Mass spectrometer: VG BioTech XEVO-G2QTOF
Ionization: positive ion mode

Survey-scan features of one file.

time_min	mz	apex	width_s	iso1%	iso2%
2.57	257.648	8.3e2	2	34	-
2.57	154.989	4.0e2	2	-	-
2.58	335.113	5.7e2	1	-	-
2.58	202.951	3.6e2	7	-	-
2.58	335.108	5.4e2	1	-	-
2.58	169.977	5.7e2	5	-	-
2.58	139.039	3.8e2	2	-	-
2.59	266.162	7.2e2	2	-	-
2.59	186.957	7.2e2	2	-	-
2.59	129.017	4.1e2	3	-	-
2.60	199.989	3.3e2	0	-	-
2.60	335.115	3.3e2	1	-	-
2.60	605.235	3.9e2	1	-	-
2.60	158.002	3.7e2	5	-	-
2.63	182.985	7.6e2	4	-	-
2.64	517.122	3.4e2	1	-	-
2.65	705.163	3.6e2	1	-	-
2.65	238.108	4.0e2	2	-	-
2.66	137.059	3.5e2	3	-	-
2.66	242.137	5.3e2	2	-	-
2.67	803.136	7.5e2	2	-	-
2.67	499.124	5.8e2	3	-	-
2.67	724.191	3.5e2	1	-	-
2.67	711.208	7.7e2	2	-	-
2.67	803.115	3.8e2	1	-	-
2.67	178.057	3.3e2	1	-	-
2.67	142.086	3.5e2	1	-	-
2.67	365.256	3.4e2	6	-	-
2.67	499.135	3.2e2	1	-	-
2.68	267.158	6.7e2	1	-	-
2.68	711.194	3.6e2	1	-	-
2.68	705.167	9.2e2	3	-	-
2.68	267.163	7.3e2	2	-	-
2.68	341.069	5.5e2	1	-	-
2.68	251.141	5.2e2	2	-	-
2.68	248.129	8.8e2	2	-	-
2.68	803.126	4.8e2	3	-	-
2.69	804.139	4.5e2	4	28	-
2.69	708.186	4.3e2	1	-	-
2.69	706.174	3.6e2	3	-	-
2.69	803.151	5.4e2	1	-	-
2.69	448.199	3.7e2	1	-	-
2.70	723.177	3.5e2	2	-	-
2.70	129.017	3.5e2	2	-	-
2.70	171.993	4.0e2	3	-	-
2.70	707.178	5.4e2	2	-	-
2.70	147.044	3.7e2	2	-	-
2.71	110.017	4.2e2	1	-	-
2.72	251.135	4.6e2	1	-	-
2.72	169.972	3.7e2	1	-	-
2.72	113.963	3.5e2	3	-	-
2.72	448.193	8.1e2	3	-	-
2.72	154.990	3.9e2	4	-	-
2.72	367.266	3.8e2	2	-	-
2.73	803.140	5.2e2	3	-	-
2.74	251.139	5.8e2	5	20	-
2.74	171.992	4.5e2	1	-	-
2.74	808.114	5.1e2	1	36	-
2.74	691.186	5.0e2	1	-	-
2.75	691.171	4.3e2	2	-	-
2.75	169.049	3.3e2	3	-	-
2.75	298.205	6.3e2	2	-	-
2.75	288.121	4.5e2	1	-	-
2.75	296.186	3.6e2	1	-	-
2.75	691.201	4.0e2	2	-	-
2.75	710.207	8.0e2	3	-	-
2.75	355.096	4.7e2	1	-	-
2.75	515.110	4.0e2	1	-	-
2.75	154.992	3.6e2	1	-	-
2.75	186.149	3.4e2	2	-	-
2.76	448.189	4.6e2	1	-	-
2.76	402.575	3.6e2	3	-	-
2.76	803.128	3.3e2	1	-	-
2.76	298.195	4.9e2	1	-	-
2.76	660.164	3.8e2	1	-	-
2.76	307.165	4.4e2	2	-	-
2.77	288.119	6.3e2	1	-	-
2.77	169.977	4.9e2	5	-	-
2.77	803.135	4.1e2	1	-	-
2.77	808.104	4.4e2	1	-	-
2.77	202.953	3.2e2	1	-	-
2.77	747.156	3.9e2	2	-	-
2.78	296.190	3.7e2	1	-	-
2.78	186.953	5.4e2	2	-	-
2.78	289.114	4.8e2	1	-	-
2.78	808.124	4.5e2	2	-	-
2.78	130.968	7.8e2	2	-	-
2.78	171.994	4.6e2	2	-	-
2.78	154.991	4.3e2	1	-	-
2.78	251.144	3.3e2	1	-	-
2.79	182.985	6.1e2	11	-	-
2.79	171.992	4.4e2	5	-	-
2.79	296.186	3.2e2	1	-	-
2.80	111.020	5.4e2	9	-	-
2.80	660.178	3.9e2	4	-	-
2.80	206.100	8.2e2	2	13	-
2.80	265.156	7.3e2	2	-	-
2.80	110.020	6.5e2	3	-	-
2.81	192.065	3.7e2	2	-	-
2.81	146.061	5.0e2	2	-	-
2.81	181.087	3.3e2	1	-	-
2.81	209.095	3.2e2	1	-	-
2.81	251.139	4.3e2	1	-	-
2.81	710.190	3.7e2	1	-	-
2.82	265.153	6.2e2	2	-	-
2.82	199.989	3.4e2	1	-	-
2.82	181.085	6.4e2	2	-	-
2.83	251.141	3.7e2	0	-	-
2.83	355.110	3.4e2	1	-	-
2.83	154.989	4.3e2	1	-	-
2.83	281.094	4.1e2	1	-	-
2.83	190.084	4.0e2	1	-	-
2.84	251.139	5.3e2	0	-	-
2.84	179.034	8.7e2	3	-	-
2.84	141.958	6.0e2	3	-	-
2.84	355.103	6.1e2	1	-	-
2.84	341.086	5.8e2	2	-	-
2.85	517.120	4.0e2	1	-	-
2.85	113.964	3.4e2	4	-	-
2.85	186.957	7.0e2	4	-	-
2.85	190.088	3.6e2	1	-	-
2.85	723.187	3.4e2	1	-	-
2.85	660.179	3.3e2	2	-	-
2.85	762.107	3.9e2	0	-	-
2.86	692.174	3.5e2	1	-	-
2.86	355.101	8.1e2	1	-	-
2.86	705.170	7.6e2	2	-	-
2.86	169.975	5.5e2	1	-	-
2.86	517.129	5.2e2	1	-	-
2.86	660.168	4.7e2	1	-	-
2.86	692.191	6.1e2	1	-	-
2.86	128.954	3.4e2	1	-	-
2.86	726.224	3.5e2	3	32	-
2.86	706.164	3.4e2	1	-	-
2.87	499.121	3.9e2	0	-	-
2.87	158.004	3.3e2	1	-	-
2.87	734.646	3.3e2	1	-	-
2.87	186.954	5.2e2	1	-	-
2.87	747.154	4.3e2	5	-	-
2.87	169.978	3.9e2	3	-	-
2.88	295.056	3.4e2	2	-	-
2.88	487.126	5.0e2	3	-	-
2.88	747.142	3.7e2	1	-	-
2.88	142.086	5.0e2	3	-	-
2.88	355.105	5.8e2	1	-	-
2.88	517.137	7.0e2	3	-	-
2.88	706.170	4.7e2	2	-	-
2.89	128.951	4.4e2	2	-	-
2.89	711.213	4.3e2	2	-	-
2.89	711.195	6.7e2	3	-	-
2.89	341.068	3.3e2	1	-	-
2.89	402.573	3.2e2	1	-	-
2.90	692.192	6.6e2	2	-	-
2.90	295.061	5.6e2	4	-	-
2.90	251.137	3.8e2	1	-	-
2.90	154.990	4.3e2	2	-	-
2.90	693.190	3.7e2	1	-	-
2.91	705.171	8.0e2	1	-	-
2.92	169.975	4.0e2	1	-	-
2.92	705.186	3.3e2	1	-	-
2.93	186.958	5.1e2	1	-	-
2.93	773.217	8.0e2	1	21	-
2.94	515.108	6.3e2	1	-	-
2.94	708.179	3.8e2	2	-	-
2.94	707.200	6.8e2	1	-	-
2.94	305.061	4.4e2	1	-	-
2.94	466.099	3.7e2	2	-	-
2.95	629.161	6.1e2	3	-	-
2.95	305.066	6.6e2	3	-	-
2.95	355.098	5.7e2	1	-	-
2.95	234.137	4.0e2	1	-	-
2.96	353.083	3.9e2	1	-	-
2.96	467.121	5.0e2	2	-	-
2.96	112.019	3.4e2	0	-	-
2.96	326.193	3.2e2	0	-	-
2.96	169.977	6.4e2	1	-	-
2.96	337.088	4.1e2	1	25	-
2.96	517.130	3.6e2	1	-	-
2.97	179.032	3.4e2	3	-	-
2.97	199.988	3.3e2	1	-	-
2.97	387.158	6.0e2	3	-	-
2.98	265.156	6.4e2	2	-	-
2.98	141.958	4.6e2	3	-	-
2.98	135.044	3.6e2	1	16	-
2.98	129.018	3.7e2	1	-	-
2.98	181.049	5.7e2	2	-	-
2.98	337.094	3.6e2	2	-	-
2.98	628.145	3.2e2	1	-	-
2.98	128.951	4.9e2	7	-	-
2.99	387.153	5.2e2	2	-	-
2.99	353.088	8.0e2	1	36	-
2.99	515.123	3.6e2	1	-	-
2.99	613.184	3.2e2	1	-	-
3.00	613.169	3.2e2	1	-	-
3.01	186.956	7.4e2	5	-	-
3.01	169.978	4.9e2	3	-	-
3.01	154.991	4.3e2	2	-	-
3.01	128.949	5.6e2	1	-	-
3.01	353.093	3.9e2	1	-	-
3.01	130.966	9.1e2	10	-	-
